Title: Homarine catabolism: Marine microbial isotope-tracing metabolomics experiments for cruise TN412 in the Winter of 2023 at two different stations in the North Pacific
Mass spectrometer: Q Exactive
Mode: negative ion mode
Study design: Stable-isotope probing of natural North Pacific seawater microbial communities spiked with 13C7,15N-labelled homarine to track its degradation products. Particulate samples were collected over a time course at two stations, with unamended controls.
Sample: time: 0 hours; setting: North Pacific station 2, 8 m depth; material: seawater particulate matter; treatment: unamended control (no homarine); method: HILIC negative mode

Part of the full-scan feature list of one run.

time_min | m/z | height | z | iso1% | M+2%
24.61 | 168.041 | 2.5e5 | - | - | -
24.61 | 286.923 | 2.0e5 | - | - | -
24.61 | 196.935 | 1.2e5 | - | - | -
24.61 | 93.045 | 1.2e5 | - | - | -
24.61 | 165.030 | 1.1e5 | - | - | -
24.61 | 83.000 | 9.1e4 | - | - | -
24.61 | 80.013 | 7.6e4 | - | - | -
24.63 | 93.033 | 3.8e5 | - | - | -
24.64 | 303.903 | 4.5e5 | - | - | -
24.64 | 181.958 | 1.3e5 | - | - | -
24.66 | 115.075 | 3.1e5 | - | - | -
24.66 | 101.023 | 1.5e5 | - | - | -
24.66 | 92.013 | 1.2e5 | - | - | -
24.67 | 418.866 | 2.4e5 | - | - | -
24.67 | 115.050 | 1.7e5 | - | - | -
24.67 | 176.057 | 1.3e5 | - | - | -
24.67 | 129.091 | 1.3e5 | - | - | -
24.67 | 221.068 | 9.5e4 | - | - | -
24.67 | 61.027 | 9.1e4 | - | - | -
24.67 | 83.032 | 8.9e4 | - | - | -
24.67 | 166.025 | 8.7e4 | - | - | -
24.69 | 352.895 | 3.2e5 | - | - | -
24.69 | 394.851 | 3.0e5 | - | - | -
24.69 | 434.844 | 2.3e5 | - | - | -
24.69 | 157.123 | 2.1e5 | - | - | -
24.69 | 99.055 | 1.2e5 | - | - | -
24.70 | 250.920 | 3.1e5 | - | - | -
24.70 | 96.056 | 1.5e5 | - | - | -
24.70 | 217.073 | 1.3e5 | - | - | -
24.72 | 101.060 | 2.2e5 | - | - | -
24.73 | 258.909 | 2.1e5 | - | - | -
24.73 | 147.030 | 1.9e5 | - | - | -
24.73 | 470.838 | 1.8e5 | - | - | -
24.73 | 146.071 | 1.4e5 | - | - | -
24.75 | 87.008 | 2.9e5 | - | - | -
24.75 | 442.852 | 2.6e5 | - | - | -
24.75 | 410.368 | 1.7e5 | - | - | -
24.75 | 112.051 | 1.6e5 | - | - | -
24.76 | 100.003 | 4.2e5 | - | - | -
24.76 | 311.892 | 3.6e5 | - | - | -
24.76 | 89.013 | 3.4e5 | - | - | -
24.76 | 124.971 | 2.0e5 | - | - | -
24.76 | 124.039 | 1.7e5 | - | - | -
24.76 | 111.974 | 1.5e5 | - | - | -
24.76 | 174.067 | 1.3e5 | - | - | -
24.78 | 389.872 | 4.7e5 | - | - | -
24.78 | 549.318 | 1.7e5 | - | - | -
24.80 | 202.073 | 2.3e5 | - | - | -
24.80 | 527.831 | 1.8e5 | - | - | -
24.80 | 177.041 | 1.8e5 | - | - | -
24.80 | 168.961 | 1.7e5 | - | - | -
24.80 | 314.918 | 1.4e5 | - | - | -
24.81 | 503.825 | 3.5e5 | - | - | -
24.81 | 864.717 | 3.1e5 | - | - | -
24.81 | 102.019 | 2.7e5 | - | - | -
24.81 | 159.030 | 1.5e5 | - | - | -
24.81 | 102.055 | 1.4e5 | - | - | -
24.82 | 357.386 | 2.3e5 | - | - | -
24.82 | 822.752 | 2.1e5 | - | - | -
24.82 | 128.980 | 2.0e5 | - | - | -
24.84 | 574.820 | 2.3e5 | - | - | -
24.84 | 101.060 | 2.0e5 | - | - | -
24.84 | 115.039 | 1.7e5 | - | - | -
24.84 | 214.081 | 1.6e5 | - | - | -
24.86 | 97.003 | 4.0e5 | - | - | -
24.86 | 73.028 | 2.9e5 | - | - | -
24.86 | 153.030 | 2.9e5 | - | - | -
24.86 | 143.107 | 2.4e5 | - | - | -
24.86 | 121.029 | 2.3e5 | - | - | -
24.86 | 199.955 | 2.0e5 | - | - | -
24.86 | 90.018 | 1.8e5 | - | - | -
24.87 | 82.040 | 4.8e5 | - | - | -
24.87 | 101.034 | 4.0e5 | - | - | -
24.87 | 811.762 | 3.3e5 | - | - | -
24.87 | 85.040 | 2.8e5 | - | - | -
24.87 | 652.816 | 2.8e5 | - | - | -
24.87 | 71.013 | 2.4e5 | - | - | -
24.87 | 182.057 | 2.2e5 | - | - | -
24.87 | 137.046 | 2.1e5 | - | - | -
24.87 | 124.014 | 2.0e5 | - | - | -
24.87 | 126.019 | 1.9e5 | - | - | -
24.89 | 110.043 | 3.8e5 | - | - | -
24.89 | 154.061 | 3.6e5 | - | - | -
24.89 | 155.045 | 3.4e5 | - | - | -
24.89 | 523.821 | 3.2e5 | - | - | -
24.89 | 135.055 | 2.7e5 | - | - | -
24.89 | 79.029 | 2.6e5 | - | - | -
24.89 | 96.019 | 2.4e5 | - | - | -
24.89 | 88.003 | 2.4e5 | - | - | -
24.89 | 115.014 | 2.3e5 | - | - | -
24.89 | 109.003 | 2.0e5 | - | - | -
24.89 | 168.972 | 1.6e5 | - | - | -
24.90 | 697.107 | 2.6e5 | - | - | -
24.90 | 116.034 | 2.2e5 | - | - | -
24.92 | 91.021 | 2.9e5 | - | - | -
24.92 | 87.019 | 2.5e5 | - | - | -
24.92 | 128.034 | 2.3e5 | - | - | -
24.93 | 76.003 | 4.4e5 | - | - | -
24.93 | 87.044 | 3.3e5 | - | - | -
24.93 | 708.271 | 3.3e5 | - | - | -
24.93 | 112.003 | 3.0e5 | - | - | -
24.93 | 789.739 | 2.5e5 | - | - | -
24.93 | 132.019 | 2.2e5 | - | - | -
24.93 | 226.054 | 1.7e5 | - | - | -
24.93 | 99.027 | 1.4e5 | - | - | -
24.95 | 100.039 | 3.5e5 | - | - | -
